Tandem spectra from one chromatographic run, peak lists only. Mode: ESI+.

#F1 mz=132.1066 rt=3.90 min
86.0974|100%,100.0165|42%,111.0233|7%,113.9708|24%,114.9799|24%

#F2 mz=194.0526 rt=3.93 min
99.9877|5%,104.9996|54%,130.0327|23%,149.1197|28%,177.0231|100%
194.0549|83%

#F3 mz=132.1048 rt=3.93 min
86.1016|21%,111.0218|49%,112.0191|27%,113.9657|26%,116.9646|21%
126.9610|19%,132.1039|100%

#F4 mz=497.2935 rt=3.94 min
171.1309|100%,216.1174|31%,229.1662|45%,265.1089|21%,265.1765|26%
266.7426|30%,278.1064|39%,296.9056|24%,317.7564|23%,394.3792|16%
456.1563|24%,462.9546|26%,478.1705|23%,479.7148|22%

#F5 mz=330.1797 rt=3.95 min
81.0671|9%,127.0774|6%,137.1321|48%,139.1131|5%,177.0269|28%
183.9811|6%,194.0488|100%,195.0636|4%,195.8932|3%,229.1040|7%
233.0015|7%,249.9073|6%,264.8875|8%,277.2169|5%,281.9076|4%
284.1418|5%,284.1933|7%,294.2430|7%,294.8558|7%,308.0009|8%
313.1943|2%,313.2294|6%,313.2636|6%

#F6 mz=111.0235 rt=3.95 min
87.0064|72%,88.0047|100%,97.0084|25%,109.0220|59%

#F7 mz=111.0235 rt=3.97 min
79.0181|52%,87.0097|65%,97.0122|48%,99.0167|43%,100.0127|100%
101.0139|56%,108.8992|12%,109.0702|12%,111.0241|60%

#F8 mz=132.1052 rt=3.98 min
86.0969|36%,88.0218|13%,101.0062|12%,109.9127|1%,110.0170|14%
113.9609|18%,114.9596|7%,115.9666|7%,132.1048|100%

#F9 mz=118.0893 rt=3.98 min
118.0885|100%

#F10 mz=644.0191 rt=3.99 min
93.0437|23%,271.1792|7%,292.1590|21%,341.1891|13%,374.9256|9%
445.1828|16%,452.3382|9%,474.2609|14%,491.1878|9%,494.7704|16%
504.5905|8%,504.6809|15%,529.7292|15%,532.0001|5%,544.1788|14%
562.3577|8%,571.8085|16%,572.7917|7%,597.4762|13%,610.9094|17%
637.2895|5%,641.3335|17%,642.3304|19%,644.0106|100%

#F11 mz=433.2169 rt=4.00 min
111.0467|10%,149.1000|2%,155.0710|100%,156.0728|10%,156.1061|9%
156.1887|6%,159.0620|8%,161.0461|4%,173.0816|23%,217.1059|33%
217.9984|6%,218.1072|11%,220.0806|9%,261.1382|15%,273.0224|11%
283.9603|10%,321.2583|2%,327.1373|5%,336.0965|7%,343.2590|8%
345.1588|21%,346.1342|10%,351.7821|7%,351.8800|6%,385.8945|4%
389.1883|4%,390.1785|7%,391.9929|4%,398.3164|7%,403.1746|9%
412.7668|6%

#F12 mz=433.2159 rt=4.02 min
101.0570|11%,111.0451|22%,155.0728|100%,156.0744|35%,160.1219|10%
162.0774|12%,173.0830|34%,199.0992|15%,215.1044|17%,217.1086|57%
220.1553|5%,261.1481|12%,268.9883|8%,306.2870|3%,307.7872|12%
314.8047|12%,330.2026|11%,335.1092|8%,345.1544|10%,353.1187|11%
389.1798|40%,390.1846|16%,407.7456|7%,409.0024|4%,417.7737|8%

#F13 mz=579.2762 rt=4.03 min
111.0453|8%,127.0784|8%,139.0861|7%,155.0689|33%,173.0826|80%
174.0889|14%,186.0786|7%,199.0984|14%,199.1403|6%,217.1085|100%
218.1177|9%,253.1507|11%,261.1336|6%,323.1653|9%,327.1180|11%
328.1704|8%,335.8230|8%,345.1466|18%,346.1780|7%,347.1439|10%
363.1594|6%,389.1820|32%,390.1798|8%,410.4237|14%,433.2074|79%
433.3000|7%,434.2056|7%,451.2224|19%,463.2530|9%,486.9455|11%
543.2511|6%,559.0505|7%,561.2523|47%,562.1650|8%,562.2560|19%
563.2307|7%

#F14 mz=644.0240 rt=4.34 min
96.0430|19%,224.0693|18%,283.1754|9%,309.0910|20%,309.1231|100%
486.9292|24%,552.9758|14%,563.3297|25%,587.7924|27%,604.1819|13%
644.0190|29%

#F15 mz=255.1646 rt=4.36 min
125.1683|40%,139.0668|8%,195.1398|100%,215.8907|27%,220.1508|7%
231.9020|22%,236.9486|94%,237.1129|48%,246.9112|41%

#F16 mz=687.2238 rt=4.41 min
110.0749|16%,160.0359|18%,176.0686|21%,182.0624|15%,186.0866|13%
191.0800|19%,195.1544|20%,200.9109|19%,203.0812|13%,217.0695|20%
264.1284|14%,272.0746|20%,272.1284|13%,292.0872|15%,296.1229|14%
300.1920|15%,309.1273|57%,310.1299|15%,310.1489|15%,335.1027|57%
336.1110|25%,353.1131|100%,353.1528|18%,354.1177|31%,406.7370|15%
433.2222|16%,446.7068|17%,510.1755|14%,528.1740|26%,529.1917|16%
549.8589|14%,554.7672|22%,643.8652|18%,649.4310|22%,679.3884|21%
687.2199|56%

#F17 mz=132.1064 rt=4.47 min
86.1051|53%,111.0134|54%,112.0181|100%,132.1033|90%

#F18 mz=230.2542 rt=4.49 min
149.9489|82%,188.9610|90%,193.1653|64%,196.0403|100%

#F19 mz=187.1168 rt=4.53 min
105.0363|100%,119.9799|22%,132.9670|21%,159.9277|6%

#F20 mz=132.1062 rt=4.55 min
86.1000|7%,108.5198|57%,109.5170|32%,113.9656|16%,132.1070|100%

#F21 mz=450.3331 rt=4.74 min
131.0901|4%,150.1460|4%,161.1339|7%,175.1486|4%,187.1425|4%
201.1704|8%,203.1484|4%,211.1491|3%,213.1485|3%,213.1708|6%
217.1540|7%,231.1705|5%,243.2087|4%,251.1782|4%,253.1949|4%
266.1884|6%,278.1590|4%,289.9085|5%,304.1944|5%,318.1942|4%
339.2762|16%,340.2710|7%,369.2867|6%,372.2712|4%,377.7107|4%
379.8732|4%,396.2880|7%,407.4346|4%,414.3011|100%,415.3074|32%
416.3317|5%,417.3206|6%,432.3046|37%,433.3142|16%,434.3146|4%
434.3427|6%

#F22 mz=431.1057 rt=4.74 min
123.0822|15%,135.1202|20%,181.0597|31%,189.1272|18%,212.1289|23%
215.0519|17%,223.1484|19%,226.0566|18%,239.0805|12%,256.0885|20%
257.0735|18%,257.1022|63%,258.0970|16%,261.9115|28%,270.8370|12%
272.2057|11%,273.0462|19%,273.0870|100%,274.1070|77%,275.0800|14%
276.1022|13%,297.1447|13%,323.0624|9%,339.2307|12%,386.8453|20%
388.9798|12%,414.2812|11%,414.3185|18%,415.3079|18%,419.0305|12%
425.7646|20%

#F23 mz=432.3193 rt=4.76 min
159.1148|39%,173.1117|42%,180.0595|44%,181.0894|32%,199.1408|36%
211.1375|28%,226.1365|27%,231.1826|36%,266.1731|39%,273.0872|39%
273.1258|36%,274.1031|44%,292.1929|44%,332.1892|38%,345.8903|41%
352.0091|42%,352.9720|51%,370.1276|28%,398.4538|33%,411.0721|15%
414.3024|100%,414.8805|18%,415.2962|38%,415.3202|59%,432.3234|58%

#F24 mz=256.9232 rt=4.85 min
143.9588|18%,157.9958|8%,192.8740|15%,215.8885|26%,228.8902|13%
232.9209|13%,233.9019|100%,233.9334|15%,234.7386|9%,237.8971|17%
238.8781|14%,251.9066|20%,251.9751|5%,253.9104|7%

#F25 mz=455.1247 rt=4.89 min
120.0840|14%,128.0710|9%,160.0418|100%,161.0425|18%,217.0679|19%
220.0410|10%,223.0262|19%,241.0295|34%,264.2640|3%,295.0660|14%
297.0810|7%,321.7942|11%,354.9845|19%,371.0294|17%,390.9542|15%
416.0958|62%,417.0889|17%,417.1194|17%,419.0941|10%,437.2324|14%
440.9031|10%

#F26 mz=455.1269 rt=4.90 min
114.0378|7%,117.0708|11%,159.9877|7%,160.0431|100%,161.0387|21%
178.0490|7%,191.0723|9%,206.0290|9%,211.2126|7%,217.0682|10%
235.1669|12%,237.1084|9%,241.0389|11%,295.0808|9%,304.0266|8%
311.9150|9%,315.7335|9%,327.8356|9%,335.1024|20%,336.0970|7%
359.8737|6%,370.0794|7%,407.7295|9%,411.4334|13%,413.4337|10%
416.0959|79%,416.7116|6%,417.0968|17%,418.1001|11%,428.9854|6%
431.1576|8%,435.3138|7%,436.2766|5%,446.6652|9%,453.0470|6%
453.1944|11%

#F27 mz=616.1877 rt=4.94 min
117.0932|17%,164.0457|13%,223.1289|10%,242.1306|14%,243.0435|12%
245.9758|12%,282.2780|6%,323.0985|10%,453.9401|19%,467.0971|12%
468.0968|8%,484.1237|16%,496.1194|8%,496.1628|11%,497.1440|17%
498.0217|11%,498.1506|48%,499.1390|29%,500.1597|21%,500.7893|6%
532.1768|11%,538.7137|10%,550.6708|14%,555.1758|11%,557.1710|100%
558.1647|58%,559.1675|6%,562.4244|14%,576.6516|11%,577.2208|6%
583.5682|9%,591.2690|7%,593.0467|12%,598.1483|23%,599.4225|9%
614.1688|18%

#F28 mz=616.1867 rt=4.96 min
104.0522|3%,166.9578|3%,186.0521|2%,236.9239|2%,315.7509|2%
329.2641|2%,340.0961|2%,346.7222|2%,347.7211|1%,367.7622|2%
443.7106|2%,466.1098|2%,468.0975|3%,482.1122|2%,483.1261|4%
484.2374|2%,497.1408|8%,497.1692|3%,498.1489|25%,499.1518|6%
500.1574|2%,529.1791|3%,540.1781|2%,544.1445|1%,555.1919|3%
557.1647|42%,558.1703|13%,559.1775|6%,572.1463|2%,573.5010|2%
582.7648|2%,585.4228|2%,600.0998|2%,602.1558|2%,614.1757|9%
616.1791|100%

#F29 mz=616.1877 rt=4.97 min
137.1355|7%,274.8034|4%,282.0144|4%,310.7857|5%,320.7227|5%
457.0997|4%,468.0973|6%,481.1256|4%,482.1233|7%,483.1290|12%
484.1546|4%,485.1405|5%,485.2293|4%,496.1562|6%,497.1484|21%
498.1497|81%,499.1494|24%,500.1483|6%,500.9583|4%,501.1534|5%
511.1559|4%,513.1774|5%,528.1226|4%,542.1517|5%,554.5251|3%
555.1627|14%,557.1596|100%,558.1055|4%,558.1662|41%,559.1780|18%
571.2109|7%,572.1498|5%,573.1639|4%,582.1913|9%,598.1617|4%
614.1832|37%

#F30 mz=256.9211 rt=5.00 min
115.9653|25%,210.8830|18%,210.9120|5%,211.9243|12%,215.8923|14%
221.1227|18%,232.0127|16%,233.8993|100%,234.9044|15%,235.8983|13%
251.9148|20%,251.9478|10%,252.9082|14%,253.9118|16%

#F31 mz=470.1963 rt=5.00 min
306.0912|41%,381.1465|100%,382.1454|29%,391.8253|24%,447.4301|8%
451.3160|17%

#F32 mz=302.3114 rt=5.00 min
84.0475|58%,116.9810|12%,165.1610|48%,192.8842|58%,211.1431|36%
220.0221|56%,230.8645|46%,235.9102|48%,237.8798|52%,258.2846|88%
261.8990|100%,278.8459|60%,281.9022|35%,285.8589|45%

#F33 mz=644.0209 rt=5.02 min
158.8907|25%,350.7142|17%,385.8485|23%,434.0588|6%,440.6959|12%
447.0984|14%,511.9451|26%,514.8418|30%,543.0630|12%,596.8840|12%
603.9352|18%,608.8070|17%,627.7202|34%,644.0142|100%

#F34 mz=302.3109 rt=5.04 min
238.9271|61%,245.8808|100%,284.2607|63%

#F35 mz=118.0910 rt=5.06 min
85.9526|100%

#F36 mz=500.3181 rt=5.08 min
119.0850|20%,144.9577|21%,156.1046|22%,184.0700|18%,215.0421|14%
215.1820|16%,245.1514|10%,266.0233|14%,321.2656|5%,322.2576|13%
323.0209|23%,339.2704|18%,346.1944|10%,464.2797|100%,466.2872|19%
482.3146|19%

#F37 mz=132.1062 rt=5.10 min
86.0982|100%,100.0077|23%,111.0212|25%,113.9556|25%,114.9521|20%
132.1033|36%

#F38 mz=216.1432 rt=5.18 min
159.1173|8%,170.1125|8%,174.9806|7%,186.1411|9%,187.1136|36%
192.9724|4%,216.1409|100%

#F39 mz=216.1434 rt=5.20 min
123.0815|50%,131.0883|40%,133.9332|30%,151.9381|44%,159.1166|26%
161.0971|26%,169.9519|33%,174.9582|38%,182.0637|43%,186.1314|47%
187.1126|100%,188.1152|40%,189.1234|32%

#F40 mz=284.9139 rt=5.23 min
115.9667|41%,133.9748|39%,172.8689|34%,173.0843|34%,192.8765|44%
194.8874|27%,202.8685|10%,215.8905|37%,217.8811|36%,225.8859|35%
238.9231|25%,241.9318|28%,243.8787|37%,244.9924|34%,246.9505|37%
251.9093|21%,253.9036|25%,256.8758|6%,259.8923|36%,261.8948|100%
262.9080|57%,263.8836|28%,266.9205|36%,281.9063|28%,283.2556|29%
283.3035|7%

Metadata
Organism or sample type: Homo sapiens
Mass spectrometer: maXis
Study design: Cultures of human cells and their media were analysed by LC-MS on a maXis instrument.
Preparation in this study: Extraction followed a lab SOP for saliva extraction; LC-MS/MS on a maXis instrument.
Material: cell culture
Method: maXis
Study: Human cell cultures
Keywords: cell cultures, media
